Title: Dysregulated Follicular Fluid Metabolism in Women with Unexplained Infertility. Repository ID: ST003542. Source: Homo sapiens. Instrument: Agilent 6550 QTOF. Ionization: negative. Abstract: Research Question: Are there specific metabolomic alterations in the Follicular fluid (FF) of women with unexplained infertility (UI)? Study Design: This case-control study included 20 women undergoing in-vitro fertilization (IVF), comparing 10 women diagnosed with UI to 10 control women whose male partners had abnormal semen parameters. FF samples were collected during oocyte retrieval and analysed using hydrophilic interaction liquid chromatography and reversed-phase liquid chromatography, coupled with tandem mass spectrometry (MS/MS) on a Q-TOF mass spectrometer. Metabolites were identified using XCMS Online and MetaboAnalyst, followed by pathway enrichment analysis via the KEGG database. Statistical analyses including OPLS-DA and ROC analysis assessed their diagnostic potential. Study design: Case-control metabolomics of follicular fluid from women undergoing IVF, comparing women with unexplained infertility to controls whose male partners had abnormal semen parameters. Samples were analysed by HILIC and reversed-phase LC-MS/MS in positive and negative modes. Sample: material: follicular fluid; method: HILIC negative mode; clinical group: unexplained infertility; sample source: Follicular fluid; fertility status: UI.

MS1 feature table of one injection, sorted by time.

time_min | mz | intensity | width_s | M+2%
2.15 | 130.0496 | 6.4e2 | 11 | -
2.15 | 375.9005 | 6.2e2 | 28 | -
2.15 | 178.0059 | 6.2e2 | 58 | -
2.15 | 260.7864 | 4.0e2 | 25 | -
2.15 | 360.8594 | 3.3e2 | 10 | -
2.20 | 371.9044 | 1.1e3 | 35 | -
2.20 | 306.9189 | 1.0e3 | 23 | -
2.20 | 503.9559 | 6.9e2 | 11 | -
2.20 | 232.9143 | 6.5e2 | 39 | -
2.20 | 154.0611 | 5.6e2 | 40 | -
2.20 | 240.9282 | 5.0e2 | 20 | -
2.20 | 350.8291 | 4.6e2 | 22 | -
2.20 | 384.7182 | 4.1e2 | 17 | -
2.20 | 422.9959 | 3.8e2 | 20 | -
2.20 | 122.0253 | 3.7e2 | 54 | -
2.22 | 116.9272 | 1.2e3 | 131 | -
2.22 | 373.9012 | 1.2e3 | 65 | -
2.22 | 211.0329 | 1.0e3 | 11 | -
2.22 | 280.8270 | 8.8e2 | 36 | -
2.22 | 218.8729 | 8.6e2 | 55 | -
2.22 | 317.8291 | 8.5e2 | 65 | -
2.22 | 136.9132 | 6.0e2 | 11 | -
2.22 | 241.9184 | 6.0e2 | 12 | -
2.22 | 364.8783 | 5.8e2 | 30 | -
2.22 | 176.0418 | 5.7e2 | 16 | -
2.22 | 505.9529 | 5.6e2 | 11 | -
2.22 | 264.9907 | 5.4e2 | 33 | -
2.22 | 114.9882 | 5.3e2 | 53 | -
2.22 | 208.9131 | 5.1e2 | 45 | -
2.22 | 120.9369 | 5.0e2 | 56 | -
2.22 | 200.0529 | 5.0e2 | 6 | -
2.22 | 247.0391 | 4.4e2 | 17 | -
2.23 | 206.0473 | 1.1e3 | 10 | -
2.23 | 201.8329 | 9.1e2 | 31 | -
2.23 | 374.9037 | 7.5e2 | 31 | -
2.23 | 337.9250 | 6.9e2 | 30 | -
2.23 | 268.9884 | 5.7e2 | 21 | -
2.23 | 386.7149 | 5.5e2 | 45 | -
2.23 | 282.8404 | 4.8e2 | 13 | -
2.23 | 244.8951 | 4.1e2 | 24 | -
2.23 | 263.8825 | 3.6e2 | 14 | -
2.23 | 249.9718 | 2.9e2 | 13 | -
2.25 | 218.0662 | 1.0e3 | 13 | -
2.25 | 224.9797 | 8.9e2 | 14 | -
2.25 | 190.9277 | 4.4e2 | 32 | -
2.25 | 184.9491 | 4.3e2 | 14 | -
2.25 | 426.0137 | 3.8e2 | 8 | -
2.25 | 314.9893 | 3.2e2 | 23 | -
2.25 | 322.9934 | 3.1e2 | 14 | -
2.28 | 117.0541 | 1.3e3 | 14 | -
2.28 | 182.0449 | 1.3e3 | 10 | -
2.28 | 410.9655 | 7.2e2 | 50 | -
2.28 | 211.9983 | 6.5e2 | 11 | -
2.28 | 185.0427 | 5.5e2 | 19 | -
2.28 | 279.8554 | 5.5e2 | 12 | -
2.28 | 324.7600 | 5.1e2 | 23 | -
2.28 | 296.8347 | 3.5e2 | 15 | -
2.28 | 216.9896 | 2.9e2 | 18 | -
2.32 | 127.8693 | 1.3e3 | 97 | -
2.32 | 140.9172 | 1.0e3 | 54 | -
2.32 | 328.7568 | 8.8e2 | 63 | -
2.32 | 243.9165 | 6.9e2 | 11 | -
2.32 | 212.8862 | 5.9e2 | 14 | -
2.32 | 339.0841 | 5.7e2 | 14 | -
2.32 | 261.8458 | 5.3e2 | 18 | -
2.32 | 396.1235 | 5.2e2 | 18 | -
2.32 | 290.8557 | 5.0e2 | 11 | -
2.32 | 358.8590 | 4.7e2 | 56 | -
2.32 | 156.9515 | 4.3e2 | 15 | -
2.32 | 414.8006 | 4.1e2 | 13 | -
2.32 | 290.8737 | 3.9e2 | 15 | -
2.32 | 352.7859 | 3.8e2 | 11 | -
2.32 | 354.8457 | 3.6e2 | 14 | -
2.32 | 129.8685 | 2.8e2 | 15 | -
2.37 | 253.8256 | 1.1e3 | 46 | -
2.37 | 267.8469 | 6.2e2 | 20 | -
2.37 | 330.7561 | 6.0e2 | 24 | -
2.37 | 182.8782 | 4.5e2 | 15 | -
2.37 | 442.6772 | 4.1e2 | 26 | -
2.37 | 161.9476 | 3.6e2 | 20 | -
2.37 | 341.8293 | 3.0e2 | 15 | -
2.39 | 265.8481 | 1.4e3 | 53 | -
2.39 | 143.8656 | 9.9e2 | 81 | -
2.39 | 135.9011 | 8.0e2 | 34 | -
2.39 | 160.9147 | 6.5e2 | 52 | -
2.39 | 356.8456 | 5.0e2 | 38 | -
2.39 | 156.9559 | 4.8e2 | 9 | -
2.39 | 201.8800 | 3.8e2 | 13 | -
2.39 | 311.0187 | 3.8e2 | 20 | -
2.39 | 245.0920 | 3.3e2 | 11 | -
2.40 | 143.8862 | 9.7e2 | 65 | -
2.40 | 286.8574 | 8.6e2 | 15 | -
2.40 | 121.0291 | 7.1e2 | 47 | -
2.40 | 255.2326 | 6.7e2 | 168 | -
2.40 | 165.9019 | 5.4e2 | 58 | -
2.40 | 292.8267 | 5.0e2 | 11 | -
2.40 | 352.7820 | 4.6e2 | 56 | -
2.42 | 276.8317 | 1.1e3 | 61 | -
2.42 | 272.7953 | 9.6e2 | 66 | -
2.42 | 152.9788 | 9.1e2 | 68 | -
2.42 | 181.8372 | 8.7e2 | 49 | -
2.42 | 235.9246 | 5.9e2 | 16 | -
2.42 | 171.0206 | 5.7e2 | 11 | -
2.42 | 239.9036 | 5.0e2 | 36 | -
2.42 | 264.7802 | 4.4e2 | 31 | -
2.42 | 218.8181 | 3.7e2 | 13 | -
2.44 | 209.8329 | 1.1e3 | 60 | -
2.44 | 170.9444 | 8.3e2 | 67 | -
2.44 | 234.8669 | 8.2e2 | 59 | -
2.44 | 183.9110 | 8.0e2 | 36 | -
2.44 | 280.8302 | 7.8e2 | 12 | -
2.44 | 170.9883 | 7.8e2 | 31 | -
2.44 | 616.1345 | 7.5e2 | 14 | -
2.44 | 184.9492 | 6.4e2 | 48 | -
2.44 | 260.8146 | 5.5e2 | 14 | -
2.44 | 224.9715 | 3.9e2 | 12 | -
2.44 | 261.8910 | 3.6e2 | 9 | -
2.44 | 229.9050 | 3.5e2 | 14 | -
2.44 | 354.7815 | 3.1e2 | 20 | -
2.47 | 326.7584 | 1.3e3 | 57 | -
2.47 | 261.8132 | 9.8e2 | 34 | -
2.47 | 181.8973 | 9.2e2 | 40 | -
2.47 | 215.8683 | 8.9e2 | 58 | -
2.47 | 360.1005 | 7.7e2 | 10 | -
2.47 | 396.0774 | 6.0e2 | 10 | -
2.47 | 165.8384 | 5.7e2 | 19 | -
2.47 | 357.0009 | 4.7e2 | 11 | -
2.47 | 228.8491 | 3.5e2 | 16 | -
2.47 | 446.6716 | 2.9e2 | 19 | -
2.51 | 138.9192 | 1.1e3 | 65 | -
2.51 | 210.9477 | 5.3e2 | 21 | -
2.51 | 294.8223 | 4.6e2 | 38 | -
2.51 | 299.8261 | 4.4e2 | 22 | -
2.51 | 282.8417 | 4.0e2 | 9 | -
2.55 | 215.0329 | 5.9e2 | 14 | -
2.55 | 290.8668 | 5.4e2 | 7 | -
2.55 | 243.8819 | 4.8e2 | 12 | -
2.55 | 200.9218 | 3.6e2 | 41 | -
2.55 | 554.0686 | 3.0e2 | 9 | -
2.57 | 279.8574 | 5.8e2 | 18 | -
2.57 | 132.9729 | 4.8e2 | 12 | -
2.57 | 218.9878 | 4.6e2 | 23 | -
2.57 | 180.8994 | 4.6e2 | 43 | -
2.57 | 314.8787 | 3.4e2 | 12 | -
2.57 | 280.9857 | 2.9e2 | 11 | -
2.59 | 124.8899 | 1.1e3 | 87 | -
2.59 | 141.8895 | 1.1e3 | 74 | -
2.59 | 132.9948 | 1.1e3 | 94 | -
2.59 | 187.8724 | 8.8e2 | 63 | -
2.59 | 150.9485 | 5.9e2 | 12 | -
2.59 | 873.3419 | 4.8e2 | 9 | -
2.59 | 151.9195 | 4.7e2 | 60 | -
2.59 | 172.9992 | 4.6e2 | 15 | -
2.59 | 220.9850 | 4.3e2 | 18 | -
2.60 | 128.8903 | 1.1e3 | 62 | -
2.60 | 301.8259 | 5.8e2 | 52 | -
2.60 | 262.8526 | 5.3e2 | 34 | -
2.60 | 156.9542 | 4.5e2 | 16 | -
2.60 | 110.9081 | 4.4e2 | 34 | -
2.62 | 148.9486 | 1.2e3 | 73 | -
2.62 | 300.9737 | 1.0e3 | 12 | -
2.62 | 302.9720 | 7.5e2 | 13 | -
2.62 | 264.9923 | 6.1e2 | 29 | -
2.62 | 150.9825 | 5.7e2 | 54 | -
2.62 | 324.7614 | 4.6e2 | 37 | -
2.62 | 360.9257 | 4.4e2 | 10 | -
2.64 | 253.0431 | 8.4e2 | 13 | -
2.64 | 212.8397 | 8.1e2 | 35 | -
2.64 | 258.9803 | 7.5e2 | 21 | -
2.64 | 230.9557 | 6.8e2 | 60 | -
2.64 | 496.1093 | 5.8e2 | 23 | -
2.64 | 267.8443 | 5.2e2 | 24 | -
2.64 | 189.8700 | 5.2e2 | 37 | -
2.67 | 437.1596 | 8.2e2 | 28 | -
2.67 | 260.7861 | 5.1e2 | 18 | -
2.67 | 330.7556 | 4.6e2 | 27 | -
2.67 | 260.8142 | 4.6e2 | 23 | -
2.67 | 256.9565 | 4.2e2 | 20 | -
2.67 | 204.0017 | 3.2e2 | 15 | -
2.72 | 170.8697 | 5.7e2 | 15 | -
2.72 | 126.8804 | 4.0e2 | 17 | -
2.72 | 299.8290 | 3.3e2 | 9 | -
2.76 | 261.8110 | 7.2e2 | 9 | -
2.76 | 181.8947 | 7.2e2 | 28 | -
2.78 | 172.9969 | 5.3e2 | 40 | -
2.78 | 358.1769 | 5.2e2 | 11 | -
2.78 | 150.9463 | 5.2e2 | 27 | -
2.78 | 146.9388 | 4.3e2 | 21 | -
2.78 | 244.8953 | 4.1e2 | 22 | -
2.78 | 172.8693 | 3.6e2 | 15 | -
2.79 | 296.0480 | 6.1e2 | 24 | -
2.79 | 527.0017 | 5.0e2 | 13 | -
2.79 | 336.7864 | 3.4e2 | 16 | -
2.81 | 469.0433 | 1.4e3 | 11 | -
2.81 | 239.0858 | 1.0e3 | 30 | -
2.81 | 165.8419 | 7.2e2 | 72 | -
2.81 | 242.9434 | 5.6e2 | 49 | -
2.81 | 373.8991 | 4.5e2 | 17 | -
2.81 | 188.9971 | 3.6e2 | 14 | -
2.81 | 204.9902 | 3.5e2 | 11 | -
2.83 | 228.9600 | 5.0e2 | 22 | -
2.83 | 173.1001 | 4.8e2 | 10 | -
2.83 | 228.8526 | 4.4e2 | 13 | -
2.83 | 290.8733 | 3.8e2 | 9 | -
2.83 | 142.9157 | 3.7e2 | 18 | -
2.86 | 265.8496 | 1.1e3 | 38 | -
2.86 | 156.9245 | 8.0e2 | 72 | -
2.86 | 229.8733 | 8.0e2 | 75 | -
2.86 | 234.8708 | 7.9e2 | 16 | -
2.86 | 262.7836 | 6.9e2 | 42 | -
2.86 | 315.8289 | 6.2e2 | 11 | -
2.86 | 126.9999 | 4.1e2 | 14 | -
2.86 | 218.8145 | 4.1e2 | 32 | -
2.86 | 442.6778 | 3.6e2 | 14 | -
2.86 | 162.9109 | 3.4e2 | 14 | -
2.91 | 215.0309 | 8.0e2 | 20 | -
2.91 | 264.7817 | 5.8e2 | 20 | -
2.91 | 158.8918 | 5.6e2 | 59 | -
2.91 | 195.0506 | 4.8e2 | 10 | -
2.91 | 294.8272 | 4.1e2 | 13 | -
2.91 | 171.0156 | 3.2e2 | 16 | -
2.94 | 247.0371 | 6.8e2 | 14 | -
2.94 | 182.9552 | 6.3e2 | 27 | -
2.94 | 225.8962 | 3.5e2 | 33 | -
2.94 | 176.0440 | 3.3e2 | 10 | -
2.94 | 123.9009 | 3.2e2 | 13 | -
2.95 | 145.0603 | 9.9e2 | 38 | -
2.95 | 275.0874 | 8.9e2 | 30 | -
2.95 | 154.9601 | 7.2e2 | 7 | -
2.95 | 286.8601 | 6.2e2 | 5 | -
2.95 | 355.0072 | 6.0e2 | 27 | -
2.95 | 296.8860 | 5.9e2 | 15 | -
2.95 | 156.9562 | 5.8e2 | 9 | -
2.95 | 261.8157 | 5.7e2 | 16 | -
2.95 | 202.8023 | 4.4e2 | 17 | -
2.95 | 299.8249 | 3.9e2 | 14 | -
2.95 | 261.8466 | 3.3e2 | 21 | -
2.95 | 164.9560 | 3.1e2 | 14 | -
2.95 | 208.9862 | 3.1e2 | 14 | -
2.97 | 118.0309 | 1.2e3 | 81 | -
2.97 | 296.0526 | 5.6e2 | 15 | -
2.97 | 173.8306 | 5.0e2 | 30 | -
2.97 | 170.8942 | 4.7e2 | 23 | -
2.97 | 228.9906 | 4.3e2 | 22 | -
2.99 | 130.8880 | 1.2e3 | 63 | -
2.99 | 168.9479 | 7.2e2 | 62 | -
2.99 | 136.9160 | 4.8e2 | 28 | -
2.99 | 260.7832 | 3.8e2 | 7 | -
2.99 | 161.8738 | 2.9e2 | 12 | -
3.00 | 247.0415 | 7.4e2 | 55 | -
3.00 | 326.7604 | 5.6e2 | 7 | -
3.00 | 279.8562 | 5.3e2 | 11 | -
3.00 | 299.8294 | 2.7e2 | 14 | -
3.02 | 308.0965 | 6.4e2 | 9 | -
3.06 | 127.0035 | 4.7e2 | 16 | -
3.06 | 232.9835 | 3.3e2 | 16 | -
3.09 | 207.9303 | 1.2e3 | 36 | -
3.09 | 312.8810 | 5.9e2 | 15 | -
3.09 | 247.0002 | 4.6e2 | 9 | -
3.14 | 382.9537 | 1.3e3 | 12 | -
3.14 | 390.9707 | 1.3e3 | 12 | -
3.14 | 439.0955 | 1.1e3 | 17 | -
3.14 | 480.0117 | 1.0e3 | 10 | -
3.14 | 295.9516 | 9.8e2 | 12 | -
3.14 | 265.9093 | 9.7e2 | 18 | -
3.14 | 190.9855 | 9.4e2 | 15 | -
3.14 | 446.9303 | 9.1e2 | 12 | -
3.14 | 337.9198 | 7.0e2 | 18 | -
3.14 | 331.8860 | 6.9e2 | 16 | -
3.14 | 231.9165 | 6.9e2 | 17 | -
3.14 | 461.0776 | 6.8e2 | 15 | -
3.14 | 323.8671 | 6.5e2 | 18 | -
3.14 | 373.9040 | 5.8e2 | 36 | -
3.14 | 440.9137 | 5.7e2 | 10 | -
3.14 | 173.9985 | 5.0e2 | 12 | -
3.14 | 483.0575 | 4.6e2 | 12 | -
3.14 | 256.9574 | 3.9e2 | 26 | -
3.14 | 230.9892 | 3.5e2 | 15 | -
3.18 | 327.8834 | 1.3e3 | 16 | -
3.18 | 229.9204 | 9.9e2 | 15 | -
3.18 | 255.9605 | 7.1e2 | 15 | -
3.18 | 120.8981 | 3.2e2 | 32 | -
3.22 | 263.9113 | 9.9e2 | 18 | -
3.22 | 624.0603 | 6.9e2 | 10 | -
3.22 | 138.8600 | 6.8e2 | 15 | -
3.22 | 247.0374 | 6.1e2 | 18 | -
3.22 | 171.0193 | 4.2e2 | 12 | -
3.22 | 318.9807 | 3.7e2 | 21 | -
3.22 | 343.9944 | 3.1e2 | 19 | -
3.26 | 143.8880 | 6.6e2 | 20 | -
3.26 | 145.9276 | 6.2e2 | 27 | -
3.26 | 253.8263 | 5.6e2 | 42 | -
3.26 | 267.8474 | 5.6e2 | 46 | -
3.26 | 364.0981 | 2.6e2 | 15 | -
3.31 | 217.8491 | 7.4e2 | 32 | -
3.31 | 165.8384 | 4.9e2 | 27 | -
3.31 | 261.8115 | 4.8e2 | 24 | -
3.31 | 522.9799 | 4.7e2 | 6 | -
3.31 | 136.9100 | 3.0e2 | 13 | -
3.32 | 528.9972 | 9.5e2 | 13 | -
3.32 | 584.9608 | 6.5e2 | 13 | -
3.32 | 586.9588 | 6.1e2 | 10 | -
3.32 | 485.0187 | 5.3e2 | 10 | -
3.32 | 123.0078 | 3.3e2 | 15 | -
3.32 | 262.8562 | 2.6e2 | 13 | -
3.34 | 272.0876 | 9.6e2 | 13 | -
3.34 | 520.9865 | 7.8e2 | 13 | -
3.34 | 480.0728 | 6.6e2 | 10 | -
3.34 | 228.9612 | 4.2e2 | 20 | -
3.36 | 306.0746 | 7.1e2 | 19 | -
3.36 | 183.9130 | 5.8e2 | 35 | -
3.36 | 534.0676 | 5.6e2 | 11 | -
3.36 | 176.0083 | 4.9e2 | 24 | -
3.36 | 609.1146 | 4.1e2 | 16 | -
3.36 | 225.8966 | 3.6e2 | 15 | -
3.36 | 176.9963 | 2.9e2 | 22 | -
3.40 | 155.8722 | 7.2e2 | 51 | -
3.40 | 119.9146 | 6.4e2 | 10 | -
3.40 | 168.9493 | 4.9e2 | 20 | -
3.40 | 651.0978 | 4.6e2 | 57 | -
3.40 | 279.8577 | 4.6e2 | 10 | -
3.40 | 257.0695 | 3.4e2 | 29 | -
3.44 | 199.0717 | 1.3e3 | 13 | -
3.44 | 103.0395 | 8.8e2 | 13 | -
3.44 | 135.9009 | 6.7e2 | 34 | -
3.44 | 256.8203 | 5.9e2 | 15 | -
3.44 | 145.0138 | 5.6e2 | 11 | -
3.44 | 291.0077 | 5.2e2 | 11 | -
3.44 | 158.8915 | 4.0e2 | 12 | -
3.48 | 143.8851 | 5.2e2 | 30 | -
3.48 | 146.9416 | 5.2e2 | 17 | -
3.48 | 114.9881 | 4.6e2 | 7 | -
3.48 | 335.9270 | 3.8e2 | 13 | -
3.48 | 137.8992 | 2.7e2 | 12 | -
3.50 | 195.0511 | 6.9e2 | 20 | -
3.50 | 317.1005 | 3.5e2 | 15 | -
3.52 | 149.0440 | 7.8e2 | 17 | -
3.52 | 162.9991 | 4.3e2 | 8 | -
3.52 | 170.8694 | 3.5e2 | 5 | -
3.53 | 148.8624 | 8.8e2 | 35 | -
3.53 | 165.9008 | 4.0e2 | 15 | -
3.53 | 211.0007 | 4.0e2 | 12 | -
3.53 | 193.0513 | 3.4e2 | 12 | -
3.55 | 160.9732 | 3.8e2 | 9 | -
3.57 | 245.1095 | 1.4e3 | 10 | -
3.57 | 267.0925 | 9.6e2 | 8 | -
3.57 | 368.1260 | 8.6e2 | 16 | -
3.57 | 120.9373 | 4.7e2 | 21 | -
3.57 | 146.9350 | 3.7e2 | 11 | -
3.57 | 218.8178 | 3.6e2 | 16 | -
3.58 | 220.8438 | 7.5e2 | 23 | -
3.58 | 128.8913 | 6.0e2 | 24 | -
3.58 | 146.9615 | 3.6e2 | 19 | -
3.58 | 327.1289 | 3.0e2 | 8 | -
3.60 | 238.0942 | 1.1e3 | 16 | -
3.64 | 242.9443 | 4.4e2 | 12 | -
3.67 | 132.9956 | 1.0e3 | 69 | -
3.67 | 150.9824 | 5.6e2 | 28 | -
3.67 | 247.0396 | 3.9e2 | 8 | -
3.67 | 261.8115 | 2.9e2 | 11 | -
3.69 | 166.9210 | 1.2e3 | 9 | -
3.69 | 145.9300 | 9.5e2 | 118 | -
3.69 | 265.8464 | 8.2e2 | 37 | -
3.69 | 152.9773 | 6.0e2 | 48 | -
3.69 | 196.9430 | 3.6e2 | 8 | -
3.69 | 235.9260 | 3.5e2 | 7 | -
3.71 | 150.9476 | 4.1e2 | 31 | -
3.71 | 140.9165 | 3.7e2 | 32 | -
3.71 | 188.9976 | 2.7e2 | 4 | -
3.72 | 114.9863 | 4.0e2 | 10 | -
3.72 | 256.9841 | 2.8e2 | 13 | -
3.74 | 148.8601 | 5.3e2 | 7 | -
3.74 | 114.9899 | 5.2e2 | 17 | -
3.74 | 468.1454 | 4.7e2 | 13 | -
3.74 | 228.9867 | 4.3e2 | 7 | -
3.74 | 173.1032 | 3.7e2 | 7 | -
3.76 | 217.8509 | 7.0e2 | 25 | -
3.76 | 239.0863 | 3.8e2 | 13 | -
3.76 | 239.9019 | 3.8e2 | 19 | -
3.77 | 130.9655 | 1.2e3 | 48 | -
3.77 | 181.8345 | 4.6e2 | 9 | -
3.77 | 182.9876 | 3.3e2 | 22 | -
3.79 | 116.9945 | 5.9e2 | 69 | -
3.79 | 264.9921 | 4.3e2 | 8 | -
3.79 | 113.0229 | 3.6e2 | 6 | -
3.79 | 123.0079 | 3.2e2 | 8 | -
3.81 | 256.8196 | 5.3e2 | 8 | -
3.81 | 148.9473 | 5.0e2 | 10 | -
3.81 | 206.9731 | 4.3e2 | 15 | -
3.84 | 181.8379 | 6.6e2 | 16 | -
3.86 | 161.9477 | 4.5e2 | 61 | -
3.86 | 229.8737 | 4.4e2 | 13 | -
3.88 | 171.0194 | 5.2e2 | 41 | -
3.88 | 192.9877 | 3.9e2 | 7 | -
3.88 | 146.9364 | 3.7e2 | 7 | -
3.88 | 150.9839 | 3.4e2 | 7 | -
3.89 | 166.9240 | 1.2e3 | 20 | -
3.89 | 256.8218 | 6.2e2 | 28 | -
3.89 | 261.8138 | 4.0e2 | 10 | -
3.91 | 269.0743 | 5.5e2 | 10 | -
